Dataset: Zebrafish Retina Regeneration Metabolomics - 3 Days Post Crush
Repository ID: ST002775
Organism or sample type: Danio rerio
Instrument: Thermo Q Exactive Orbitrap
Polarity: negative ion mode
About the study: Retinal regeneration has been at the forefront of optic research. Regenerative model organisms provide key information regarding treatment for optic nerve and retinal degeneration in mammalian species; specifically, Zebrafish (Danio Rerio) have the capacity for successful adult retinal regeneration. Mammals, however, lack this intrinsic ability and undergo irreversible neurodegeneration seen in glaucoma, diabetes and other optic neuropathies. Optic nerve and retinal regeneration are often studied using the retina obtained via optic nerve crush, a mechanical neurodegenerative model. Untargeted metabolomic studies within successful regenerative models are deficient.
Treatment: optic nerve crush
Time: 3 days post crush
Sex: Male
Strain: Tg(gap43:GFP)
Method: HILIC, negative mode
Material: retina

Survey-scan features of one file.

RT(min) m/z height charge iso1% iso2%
4.06 181.056 6.1e5 - - -
4.06 241.120 5.6e5 - - -
4.06 188.056 5.0e5 - - -
4.06 393.279 5.0e5 1 32 -
4.06 305.038 4.8e5 - - -
4.06 107.035 4.7e5 - - -
4.06 182.032 4.2e5 - - -
4.06 138.889 4.1e5 - - -
4.06 108.019 3.9e5 - - -
4.06 259.023 3.9e5 - - -
4.06 241.012 3.4e5 - - -
4.06 156.030 2.9e5 - - -
4.06 170.082 2.5e5 - - -
4.06 134.022 2.4e5 - - -
4.06 180.066 2.2e5 - - -
4.06 87.718 2.1e5 - - -
4.06 149.034 2.1e5 - - -
4.06 266.090 2.1e5 - - -
4.06 275.036 2.0e5 - - -
4.06 76.262 1.9e5 - - -
4.06 328.169 1.7e5 - - -
4.06 175.964 1.6e5 - - -
4.06 366.999 1.2e5 - - -
4.06 213.017 1.2e5 - - -
4.06 91.879 1.2e5 - - -
4.06 166.036 1.2e5 - - -
4.06 92.024 1.1e5 - - -
4.08 415.055 1.6e5 - - -
4.08 208.001 1.5e5 - - -
4.08 138.987 1.5e5 - - -
4.08 425.035 1.2e5 - - -
4.08 217.028 1.1e5 - - -
4.09 181.050 1.2e6 - - -
4.09 129.018 4.0e5 - - -
4.09 168.836 1.8e5 - - -
4.11 208.934 1.5e6 - - -
4.11 252.942 1.2e6 - - -
4.11 198.954 1.2e6 - - -
4.11 178.037 6.7e5 - - -
4.11 407.025 6.1e5 - - -
4.11 210.932 5.5e5 - - -
4.11 293.071 4.9e5 - - -
4.11 197.958 4.5e5 - - -
4.11 254.939 4.5e5 - - -
4.11 261.128 4.5e5 - - -
4.11 197.032 4.1e5 - - -
4.11 198.024 3.6e5 - - -
4.11 251.946 3.3e5 - - -
4.11 173.039 2.6e5 - - -
4.11 259.130 2.5e5 - - -
4.11 234.931 2.4e5 - - -
4.11 170.833 2.3e5 - - -
4.11 96.921 2.2e5 - - -
4.11 292.074 2.0e5 - - -
4.11 297.105 1.9e5 - - -
4.11 409.022 1.8e5 - - -
4.11 371.048 1.6e5 - - -
4.11 209.934 1.5e5 - - -
4.11 199.954 1.4e5 - - -
4.11 253.942 1.4e5 - - -
4.11 383.485 1.3e5 - - -
4.11 127.943 1.3e5 - - -
4.11 299.986 1.2e5 - - -
4.11 356.916 1.1e5 - - -
4.11 460.993 1.1e5 - - -
4.13 70.945 1.8e6 - - -
4.13 72.942 1.4e6 - - -
4.13 123.948 3.7e5 - - -
4.13 330.920 3.5e5 - - -
4.13 329.483 3.2e5 - - -
4.13 301.983 3.1e5 - - -
4.13 248.980 2.9e5 - - -
4.13 328.485 2.6e5 - - -
4.13 330.482 2.5e5 - - -
4.13 356.984 2.3e5 - - -
4.13 303.980 2.1e5 - - -
4.13 246.983 2.0e5 - - -
4.13 409.987 1.8e5 - - -
4.13 169.063 1.6e5 - - -
4.13 357.982 1.5e5 - - -
4.13 358.980 1.5e5 - - -
4.13 836.011 1.2e5 - - -
4.13 382.487 1.1e5 - - -
4.13 463.989 1.1e5 - - -
4.13 435.490 1.1e5 - - -
4.15 142.972 1.4e6 - - -
4.15 140.975 1.4e6 - - -
4.15 195.976 9.9e5 - - -
4.15 87.971 9.3e5 - - -
4.15 193.979 8.5e5 - - -
4.15 89.969 7.3e5 - - -
4.15 197.973 5.6e5 - - -
4.15 263.141 5.4e5 - - -
4.15 144.969 4.1e5 - - -
4.15 125.945 3.1e5 - - -
4.15 355.985 2.5e5 - - -
4.15 354.987 2.5e5 - - -
4.15 250.977 2.1e5 - - -
4.15 106.922 2.1e5 - - -
4.15 108.919 2.1e5 - - -
4.15 299.117 1.6e5 - - -
4.15 199.970 1.4e5 - - -
4.15 91.966 1.2e5 - - -
4.16 94.989 2.1e6 1 3 39
4.16 124.990 1.1e6 - - -
4.16 80.974 4.0e5 - - -
4.18 74.939 1.5e6 - - -
4.18 129.018 1.3e6 1 7 -
4.18 234.081 2.5e5 - - -
4.18 173.045 1.8e5 - - -
4.18 82.971 1.7e5 - - -
4.18 568.269 1.5e5 1 49 -
4.18 172.830 1.3e5 - - -
4.20 129.994 4.3e5 - - -
4.20 135.075 3.4e5 - - -
4.20 180.016 3.1e5 - - -
4.20 131.991 2.4e5 - - -
4.20 293.151 1.8e5 - - -
4.20 243.045 1.8e5 - - -
4.20 188.056 1.8e5 - - -
4.20 329.128 1.3e5 - - -
4.22 169.017 2.4e5 - - -
4.23 148.062 1.8e6 - - -
4.23 136.107 4.8e5 - - -
4.23 79.956 2.4e5 - - -
4.23 355.985 1.9e5 - - -
4.23 331.481 1.5e5 - - -
4.23 168.998 1.1e5 - - -
4.23 464.987 1.1e5 - - -
4.25 152.002 2.0e6 1 4 5
4.25 210.044 1.1e6 - - -
4.25 330.920 4.8e5 - - -
4.25 125.990 3.5e5 - - -
4.25 332.917 2.1e5 - - -
4.25 312.909 1.7e5 - - -
4.25 193.813 1.4e5 - - -
4.25 276.932 1.3e5 - - -
4.27 166.834 1.4e6 - - -
4.27 137.891 1.2e6 1 5 -
4.27 166.836 9.9e5 - - -
4.27 168.832 5.6e5 - - -
4.27 96.969 4.6e5 - - -
4.27 200.806 2.4e5 - - -
4.27 146.866 2.0e5 - - -
4.27 144.869 1.9e5 - - -
4.27 198.809 1.6e5 - - -
4.27 277.087 1.5e5 - - -
4.27 218.035 1.4e5 - - -
4.27 292.071 1.3e5 - - -
4.27 202.803 1.1e5 - - -
4.29 167.834 1.4e6 - - -
4.29 393.073 9.8e5 1 9 -
4.29 182.950 4.0e5 - - -
4.29 326.113 2.7e5 - - -
4.29 147.029 2.2e5 - - -
4.29 108.901 1.9e5 - - -
4.29 320.063 1.6e5 - - -
4.29 196.895 1.3e5 - - -
4.29 224.917 1.1e5 - - -
4.29 160.007 1.1e5 - - -
4.30 219.175 2.1e6 - - -
4.30 130.956 1.0e6 - - -
4.30 153.868 8.1e5 - - -
4.30 298.071 7.1e5 - - -
4.30 253.077 5.8e5 - - -
4.30 155.865 5.8e5 - - -
4.30 571.132 4.8e5 1 20 -
4.30 263.950 4.5e5 - - -
4.30 129.091 4.4e5 - - -
4.30 132.953 4.0e5 - - -
4.30 173.004 3.5e5 - - -
4.30 152.883 3.5e5 - - -
4.30 211.929 3.5e5 - - -
4.30 385.010 3.4e5 - - -
4.30 150.886 3.2e5 - - -
4.30 330.070 3.1e5 - - -
4.30 441.082 2.9e5 1 24 32
4.30 259.023 2.7e5 - - -
4.30 115.003 2.4e5 - - -
4.30 241.012 2.4e5 - - -
4.30 146.024 2.3e5 - - -
4.30 300.068 2.1e5 - - -
4.30 121.040 2.1e5 - - -
4.30 104.024 2.0e5 - - -
4.30 203.056 1.8e5 - - -
4.30 144.029 1.7e5 - - -
4.30 197.808 1.7e5 - - -
4.30 367.000 1.6e5 - - -
4.30 195.811 1.5e5 - - -
4.30 150.889 1.5e5 - - -
4.30 232.119 1.4e5 - - -
4.30 233.060 1.3e5 - - -
4.30 322.023 1.2e5 - - -
4.30 270.943 1.1e5 - - -
4.30 154.880 1.1e5 - - -
4.30 187.884 1.1e5 - - -
4.32 185.022 1.6e6 - - -
4.32 216.854 1.6e6 - - -
4.32 134.864 1.4e6 - - -
4.32 174.964 1.3e6 1 10 36
4.32 238.913 1.3e6 - - -
4.32 134.865 9.4e5 - - -
4.32 136.862 6.7e5 - - -
4.32 115.075 6.7e5 - - -
4.32 187.019 5.4e5 - - -
4.32 167.836 4.1e5 - - -
4.32 293.177 3.8e5 - - -
4.32 169.833 3.7e5 - - -
4.32 237.917 3.5e5 - - -
4.32 325.033 3.5e5 - - -
4.32 217.854 3.4e5 - - -
4.32 255.823 3.3e5 - - -
4.32 183.006 3.2e5 - - -
4.32 173.967 3.0e5 - - -
4.32 257.820 2.7e5 - - -
4.32 182.988 2.2e5 - - -
4.32 107.024 2.1e5 - - -
4.32 239.913 1.9e5 - - -
4.32 361.010 1.8e5 - - -
4.32 171.832 1.7e5 - - -
4.32 170.082 1.6e5 - - -
4.32 279.085 1.5e5 - - -
4.32 265.947 1.4e5 - - -
4.32 105.016 1.3e5 - - -
4.32 119.946 1.3e5 - - -
4.32 382.992 1.3e5 - - -
4.32 214.859 1.3e5 - - -
4.32 213.186 1.2e5 - - -
4.32 363.007 1.2e5 - - -
4.32 157.944 1.2e5 - - -
4.32 327.030 1.2e5 - - -
4.32 213.926 1.1e5 - - -
4.34 134.896 2.1e5 - - -
4.34 174.887 1.8e5 - - -
4.34 203.946 1.4e5 - - -
4.34 102.055 1.2e5 - - -
4.35 204.942 2.5e5 - - -
4.35 284.268 1.0e5 - - -
4.37 272.056 1.5e6 1 9 29
4.37 294.038 8.9e5 1 8 33
4.37 215.083 4.3e5 1 14 -
4.37 364.951 4.0e5 - - -
4.37 237.076 2.5e5 - - -
4.37 261.125 1.6e5 - - -
4.37 155.873 1.5e5 - - -
4.37 540.138 1.5e5 - - -
4.37 138.859 1.3e5 - - -
4.37 363.953 1.2e5 - - -
4.39 415.221 1.0e6 1 20 -
4.39 192.052 4.7e5 - - -
4.39 473.166 4.2e5 - - -
4.39 136.861 2.8e5 - - -
4.39 366.948 2.6e5 - - -
4.39 354.016 2.3e5 - - -
4.39 156.998 2.1e5 - - -
4.39 299.075 2.1e5 - - -
4.39 504.161 1.4e5 - - -
4.39 118.058 1.3e5 - - -
4.39 168.836 1.2e5 - - -
4.39 236.988 1.1e5 - - -
4.39 349.077 1.1e5 - - -
4.39 318.083 1.1e5 - - -
4.41 161.935 8.5e5 1 13 -
4.41 103.039 4.2e5 - - -
4.41 451.198 1.8e5 - - -
4.41 144.110 1.7e5 - - -
4.41 515.146 1.1e5 - - -
4.42 158.940 3.5e5 - - -
4.42 169.086 3.0e5 - - -
4.42 213.880 1.9e5 - - -
4.44 178.037 1.3e6 1 6 -
4.44 293.151 5.3e5 1 17 -
4.44 300.194 2.8e5 - - -
4.44 265.133 2.4e5 - - -
4.44 121.040 2.0e5 - - -
4.44 142.924 2.0e5 - - -
4.44 227.202 1.5e5 - - -
4.44 336.170 1.3e5 - - -
4.46 156.001 2.8e5 - - -
4.46 121.030 2.4e5 - - -
4.46 332.118 1.7e5 - - -
4.46 156.912 1.6e5 - - -
4.46 116.925 1.4e5 - - -
4.46 296.141 1.4e5 - - -
4.46 311.108 1.0e5 - - -
4.48 101.060 1.9e6 1 6 -
4.48 261.042 6.5e5 1 11 29
4.48 239.060 5.1e5 1 9 30
4.48 138.987 2.7e5 - - -
4.48 255.048 2.1e5 - - -
4.48 304.177 1.3e5 - - -
4.49 133.013 2.0e6 - - -
4.49 299.071 1.1e6 - - -
4.49 255.233 8.6e5 1 17 -
4.49 194.049 6.2e5 - - -
4.49 285.086 5.1e5 1 16 -
4.49 303.009 2.3e5 - - -
4.49 407.173 2.3e5 - - -
4.49 186.103 2.3e5 - - -
4.49 116.050 2.2e5 - - -
4.49 121.040 2.1e5 - - -
4.49 259.019 1.9e5 - - -
4.49 183.934 1.9e5 - - -
4.49 204.080 1.9e5 - - -
4.49 300.040 1.8e5 - - -
4.49 429.155 1.5e5 - - -
4.49 206.942 1.5e5 - - -
4.49 331.954 1.5e5 - - -
4.49 382.194 1.2e5 - - -
4.49 136.892 1.2e5 - - -
4.51 195.906 1.3e6 1 12 -
4.51 237.092 7.1e5 - - -
4.51 316.891 6.0e5 1 27 -
4.51 344.220 6.0e5 1 18 -
4.51 271.107 5.9e5 - - -
4.51 236.953 5.2e5 - - -
4.51 283.265 4.5e5 - - -
4.51 192.911 4.3e5 - - -
4.51 97.040 3.4e5 - - -
4.51 220.065 3.3e5 - - -
4.51 380.197 3.0e5 - - -
4.51 196.902 2.4e5 - - -
4.51 91.029 2.4e5 - - -
4.51 417.323 2.1e5 - - -
4.51 315.894 1.9e5 - - -
4.51 136.990 1.8e5 - - -
4.51 196.904 1.4e5 - - -
4.51 271.941 1.1e5 - - -
4.53 114.933 1.1e6 - - -
4.53 171.139 5.9e5 - - -
4.53 119.016 4.6e5 - - -
4.53 179.038 3.9e5 - - -
4.53 225.011 3.2e5 - - -
4.53 288.960 2.9e5 - - -
4.53 160.998 2.0e5 - - -
4.53 325.108 1.7e5 - - -
4.53 136.051 1.6e5 - - -
4.53 202.965 1.5e5 - - -
4.53 329.113 1.2e5 - - -
4.53 310.903 1.1e5 - - -
4.55 180.033 9.6e5 - - -
4.55 235.109 8.9e5 - - -
4.55 185.043 3.9e5 - - -
4.55 279.136 3.6e5 - - -
4.55 193.108 3.4e5 - - -
4.55 350.173 2.0e5 - - -
4.55 180.956 1.4e5 - - -
4.55 229.069 1.2e5 - - -
4.56 109.040 3.7e5 - - -
4.56 122.035 1.4e5 - - -
4.56 106.040 1.0e5 - - -
4.56 130.040 1.0e5 - - -
4.58 73.028 1.4e6 1 4 -
4.58 84.008 8.3e5 - - -
4.58 101.023 4.1e5 - - -
4.58 374.182 2.9e5 - - -
4.58 114.019 2.1e5 - - -
4.58 446.169 1.5e5 - - -
4.58 396.165 1.3e5 - - -
4.58 207.051 1.1e5 - - -
4.60 129.994 1.5e6 - - -
4.60 131.991 1.1e6 - - -
4.60 225.020 1.0e6 - - -
4.60 227.017 9.1e5 - - -
4.60 247.113 7.7e5 - - -
4.60 302.100 7.3e5 1 15 -
4.60 320.145 7.2e5 - - -
4.60 253.093 7.2e5 - - -
4.60 362.120 6.8e5 - - -
4.60 147.044 5.9e5 - - -
4.60 111.008 4.9e5 - - -
4.60 199.028 4.7e5 - - -
4.60 149.045 4.3e5 - - -
4.60 211.953 4.1e5 - - -
4.60 306.979 4.0e5 - - -
4.60 257.172 3.9e5 - - -
4.60 229.014 3.6e5 - - -
4.60 362.176 3.5e5 - - -
4.60 112.987 3.2e5 - - -
4.60 103.037 3.1e5 - - -
4.60 338.038 3.0e5 - - -
4.60 265.077 2.8e5 - - -
4.60 241.075 2.7e5 - - -
4.60 308.976 2.6e5 - - -
4.60 399.073 2.5e5 - - -
4.60 346.126 2.3e5 - - -
4.60 233.030 2.3e5 - - -
4.60 131.034 2.2e5 - - -
4.60 70.945 2.2e5 - - -
4.60 85.028 2.0e5 - - -
4.60 318.130 2.0e5 - - -
4.60 251.078 1.7e5 - - -
4.60 94.017 1.7e5 - - -
4.60 345.057 1.6e5 - - -
4.60 205.035 1.6e5 - - -
4.60 87.044 1.2e5 - - -
4.60 373.079 1.1e5 - - -
4.60 290.117 1.0e5 - - -
4.62 173.009 2.1e6 1 7 -
4.62 413.178 2.0e6 1 12 -
